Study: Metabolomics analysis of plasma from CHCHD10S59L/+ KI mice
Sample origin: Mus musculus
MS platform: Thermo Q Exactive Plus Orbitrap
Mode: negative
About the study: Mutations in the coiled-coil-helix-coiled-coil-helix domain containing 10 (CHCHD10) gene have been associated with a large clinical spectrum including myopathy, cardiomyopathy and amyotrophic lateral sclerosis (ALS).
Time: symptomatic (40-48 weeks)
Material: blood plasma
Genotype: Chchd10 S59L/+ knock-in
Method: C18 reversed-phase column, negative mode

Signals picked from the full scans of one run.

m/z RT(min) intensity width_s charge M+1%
336.859 0.02 7.0e6 5 1 9
308.864 0.02 3.8e6 5 - -
482.789 0.02 9.4e5 2 - -
334.864 0.02 9.2e5 5 - -
408.789 0.02 8.0e5 2 - -
335.862 0.02 7.7e5 5 - -
298.835 0.02 5.6e5 6 - -
262.859 0.02 5.5e5 3 - -
424.784 0.02 4.8e5 1 - -
306.869 0.02 4.7e5 4 - -
498.785 0.02 4.1e5 5 - -
326.830 0.02 1.2e6 6 - -
321.873 0.02 5.1e5 7 - -
453.787 0.02 4.4e5 6 - -
328.827 0.02 4.0e5 5 - -
349.868 0.04 4.6e5 7 - -
162.838 0.15 4.9e5 14 1 5
160.841 0.16 5.0e5 14 - -
170.832 0.27 4.7e5 15 - -
290.854 0.31 3.1e5 11 - -
173.925 0.33 6.0e5 11 - -
117.918 0.36 3.7e5 4 - -
136.891 0.36 3.8e5 57 - -
134.894 0.36 1.2e6 61 - -
348.860 0.36 2.9e5 79 - -
117.918 0.39 4.6e5 3 - -
162.893 0.45 4.7e5 83 - -
117.918 0.45 5.0e5 6 - -
192.928 0.45 4.8e5 81 - -
145.923 0.45 3.3e5 9 - -
189.850 0.48 4.7e5 50 - -
68.994 0.49 6.6e5 4 - -
160.892 0.49 3.4e5 78 - -
233.856 0.52 3.8e5 51 - -
156.894 0.52 3.2e5 57 - -
117.927 0.53 5.0e6 64 1 8
116.927 0.53 4.3e7 65 - -
114.933 0.53 2.2e6 63 - -
113.925 0.53 8.8e5 66 - -
159.893 0.53 3.2e5 74 - -
216.853 0.54 4.8e5 43 - -
116.940 0.57 2.9e5 3 - -
144.922 0.58 2.4e6 65 - -
119.034 0.58 5.0e5 21 - -
217.861 0.58 3.9e5 52 - -
118.926 0.59 1.3e6 61 - -
145.923 0.59 3.2e5 37 - -
262.851 0.60 5.2e5 54 - -
99.925 0.62 2.1e6 29 - -
218.853 0.63 3.0e5 49 - -
117.918 0.63 4.5e5 6 - -
117.918 0.70 5.1e5 2 - -
311.852 0.72 4.5e5 61 - -
117.918 0.74 5.0e5 2 - -
146.923 0.77 3.3e5 60 - -
259.856 0.78 4.4e5 55 - -
261.851 0.78 3.9e6 57 - -
115.920 0.78 1.6e7 70 1 12
309.857 0.78 1.1e6 62 - -
179.936 0.78 6.8e5 110 - -
132.922 0.78 5.8e5 50 - -
356.831 0.78 3.6e5 62 - -
239.903 0.79 1.0e6 117 - -
285.909 0.80 3.5e5 347 - -
378.779 0.80 1.1e6 50 - -
119.034 0.80 4.5e5 11 - -
387.115 0.81 3.3e5 6 1 20
163.941 0.83 6.9e5 94 - -
99.925 0.84 2.1e6 33 - -
350.859 0.84 5.8e5 64 - -
205.935 0.92 5.5e5 97 - -
207.931 0.94 8.7e6 115 - -
352.854 0.94 4.2e6 69 - -
278.853 0.94 7.9e5 68 1 7
324.859 0.94 6.7e5 69 - -
233.931 0.94 7.9e5 107 - -
92.928 0.94 3.0e5 4 - -
236.930 0.96 4.8e5 106 - -
500.785 0.97 3.8e5 53 - -
119.034 1.03 4.6e5 7 - -
92.928 1.03 3.0e5 19 - -
227.894 1.05 4.1e5 221 - -
117.918 1.05 4.0e5 11 - -
225.897 1.07 1.1e6 294 - -
235.926 1.08 1.2e7 112 - -
342.825 1.08 3.8e5 69 - -
353.856 1.08 3.6e5 65 - -
197.902 1.15 5.6e5 244 - -
117.918 1.22 3.2e5 3 - -
117.918 1.26 3.1e5 2 - -
118.926 1.73 4.9e5 1 - -
118.926 1.79 5.2e5 6 - -
96.968 1.79 3.3e5 54 - -
99.925 1.80 8.6e5 29 - -
96.959 1.99 1.3e6 368 - -
118.926 1.99 4.5e5 11 - -
99.925 2.24 6.8e5 38 - -
118.926 2.34 3.8e5 45 - -
99.925 2.95 5.7e5 18 - -
118.926 3.16 3.1e5 22 1 7
